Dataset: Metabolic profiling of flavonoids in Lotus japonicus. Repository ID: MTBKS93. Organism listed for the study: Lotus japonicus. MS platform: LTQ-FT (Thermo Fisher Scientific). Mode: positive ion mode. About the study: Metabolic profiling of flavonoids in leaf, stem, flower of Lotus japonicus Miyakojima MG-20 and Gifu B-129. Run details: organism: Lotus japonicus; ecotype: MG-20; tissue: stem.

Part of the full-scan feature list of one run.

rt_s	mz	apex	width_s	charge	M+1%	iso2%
2996	1123.6862	2.0e5	314	1	69	-
3009	376.0401	2.9e5	10	1	13	92
3060	376.0403	1.3e5	13	1	15	103
3079	816.9915	2.3e5	12	-	-	-
3079	810.9227	2.2e5	12	-	-	-
3079	478.9894	2.0e5	10	-	-	-
3079	482.9844	1.4e5	10	-	-	-
3089	818.9890	1.5e5	7	-	-	-
3090	478.9885	2.0e5	5	-	-	-
3100	814.9924	3.0e5	10	1	31	-
3100	818.9871	1.7e5	10	1	30	30
3103	816.9886	3.1e5	10	-	-	-
3105	480.9870	3.7e5	22	-	-	-
3126	609.2846	5.6e5	58	-	-	-
3126	810.4185	3.8e5	8	-	-	-
3126	814.9918	3.6e5	8	1	33	104
3126	812.9949	1.4e5	9	1	32	-
3127	818.9865	1.9e5	8	1	31	29
3132	480.9864	3.8e5	17	1	16	51
3132	478.9893	2.6e5	18	1	17	-
3132	818.9959	1.8e5	5	1	29	31
3138	818.9860	1.8e5	14	1	31	28
3142	810.4187	3.9e5	8	2	81	-
3142	816.9885	3.3e5	10	-	-	-
3145	480.9996	4.0e5	7	-	-	-
3146	810.4287	3.2e5	8	-	-	-
3146	818.9978	1.7e5	8	1	30	28
3147	610.2902	1.9e5	11	-	-	-
3154	814.9919	3.6e5	7	1	31	97
3155	810.4184	3.7e5	9	2	85	-
3155	818.9865	1.9e5	7	1	29	-
3161	609.2848	5.4e5	5	-	-	-
3162	810.9200	3.1e5	18	-	-	-
3162	478.9886	2.3e5	5	-	-	-
3162	482.9835	1.7e5	9	-	-	-
3167	814.9919	3.3e5	15	-	-	-
3167	480.9860	2.8e5	4	1	21	65
3167	811.4237	1.4e5	10	-	-	-
3169	478.9923	2.6e5	12	-	-	-
3173	816.9887	3.4e5	16	-	-	-
3181	810.4183	3.5e5	9	-	-	-
3181	812.9949	1.4e5	6	-	-	-
3182	610.2872	2.0e5	15	-	-	-
3182	818.9865	1.8e5	5	-	-	-
3183	480.9853	2.5e5	9	1	22	-
3189	478.9889	2.6e5	21	-	-	-
3189	482.9839	1.8e5	14	-	-	-
3192	816.9937	3.5e5	11	-	-	-
3193	480.9913	3.9e5	9	1	16	52
3195	810.9349	3.0e5	24	-	-	-
3195	478.9933	2.6e5	26	-	-	-
3195	610.2943	2.0e5	23	-	-	-
3197	810.4198	3.8e5	26	-	-	-
3198	1101.7014	1.5e5	5	-	-	-
3201	816.9888	3.4e5	10	-	-	-
3201	818.9867	1.8e5	13	-	-	-
3201	811.4233	1.5e5	24	-	-	-
3202	480.9880	3.8e5	32	-	-	-
3204	817.0021	3.4e5	12	-	-	-
3209	816.9891	3.2e5	4	-	-	-
3209	810.9203	3.1e5	4	1	14	-
3209	478.9885	2.3e5	4	1	19	-
3209	610.2871	1.8e5	4	1	17	-
3209	482.9834	1.6e5	4	1	18	22
3212	480.9929	3.9e5	7	-	-	-
3217	478.9881	2.2e5	5	1	20	-
3220	480.9862	3.7e5	16	1	17	52
3220	810.4283	3.3e5	8	-	-	-
3225	810.9232	3.2e5	27	2	50	-
3225	610.2886	2.1e5	42	-	-	-
3234	818.9892	1.9e5	25	-	-	-
3243	816.9854	2.7e5	8	-	-	-
3243	810.9186	3.0e5	18	-	-	-
3248	810.4206	3.6e5	25	-	-	-
3248	816.9928	3.5e5	42	1	29	-
3248	814.9938	3.5e5	39	-	-	-
3248	812.9967	1.3e5	25	1	33	-
3252	818.9829	1.6e5	6	-	-	-
3253	810.9305	3.0e5	25	1	17	-
3254	816.9852	2.7e5	7	-	-	-
3260	478.9924	2.5e5	14	-	-	-
3262	814.9906	4.0e5	3	1	30	101
3262	810.4173	3.7e5	4	2	80	-
3262	818.9853	2.2e5	3	1	27	24
3262	812.9939	1.5e5	3	1	32	-
3263	482.9874	1.9e5	9	-	-	-
3267	810.4321	3.3e5	14	-	-	-
3267	815.0053	3.2e5	12	-	-	-
3267	482.9833	1.7e5	4	1	16	21
3272	810.4206	3.5e5	13	2	86	-
3272	814.9932	3.5e5	7	1	32	105
3272	818.9881	1.9e5	7	1	31	-
3272	812.9963	1.4e5	7	1	32	-
3280	478.9894	2.5e5	11	-	-	-
3285	818.9864	1.8e5	5	-	-	-
3286	811.4218	1.5e5	5	1	9	-
3293	818.9859	1.8e5	3	1	30	33
3294	810.4183	3.9e5	4	2	84	-
3296	480.9880	3.8e5	26	-	-	-
3296	478.9904	2.5e5	21	-	-	-
3296	482.9853	1.9e5	17	-	-	-
3297	810.4283	3.5e5	10	2	86	-
3297	815.0018	3.4e5	13	1	33	107
3297	818.9974	2.0e5	14	1	32	-
3299	813.0063	1.4e5	10	1	26	-
3300	308.0029	1.3e5	6	-	-	-
3303	810.4154	2.6e5	4	-	-	-
3308	816.9889	3.5e5	11	1	31	52
3308	812.9953	1.4e5	11	-	-	-
3310	814.9917	3.4e5	11	-	-	-
3310	811.4219	1.4e5	11	1	9	-
3323	478.9892	2.5e5	9	1	16	-
3323	482.9842	1.9e5	9	-	-	-
3326	814.9919	3.5e5	10	1	30	-
3326	818.9879	1.9e5	6	-	-	-
3326	811.4223	1.5e5	10	-	-	-
3328	480.9872	4.0e5	21	-	-	-
3356	482.9870	1.9e5	6	-	-	-
3357	309.9997	1.4e5	8	1	10	-
3357	308.0022	1.4e5	24	-	-	-
3364	609.2843	6.3e5	15	1	34	-
3364	308.0024	1.4e5	5	1	12	95
3365	810.4205	3.9e5	15	2	85	-
3365	814.9937	3.8e5	13	1	30	102
3365	818.9879	2.0e5	13	-	-	-
3365	812.9955	1.5e5	5	1	32	-
3371	609.3066	3.8e5	9	-	-	-
3373	818.9868	2.0e5	4	-	-	-
3373	478.9885	1.9e5	4	-	-	-
3377	816.9897	3.8e5	10	-	-	-
3377	810.9208	3.2e5	10	-	-	-
3383	816.9983	3.8e5	10	1	30	55
3383	815.0014	3.7e5	10	-	-	-
3383	610.2899	2.2e5	11	1	18	-
3383	482.9849	1.8e5	11	1	13	19
3383	308.0028	1.6e5	12	1	11	74
3384	812.9989	1.4e5	13	-	-	-
3385	814.9915	3.7e5	11	-	-	-
3390	810.4282	3.7e5	10	2	87	-
3390	818.9979	2.0e5	8	-	-	-
3390	310.0001	1.5e5	12	1	11	-
3391	478.9902	2.5e5	12	-	-	-
3393	610.2846	1.6e5	5	-	-	-
3394	482.9895	1.8e5	10	-	-	-
3397	815.0142	2.6e5	6	1	32	-
3405	308.0020	1.3e5	10	-	-	-
3409	478.9928	2.3e5	22	1	17	-
3409	818.9996	1.6e5	10	-	-	-
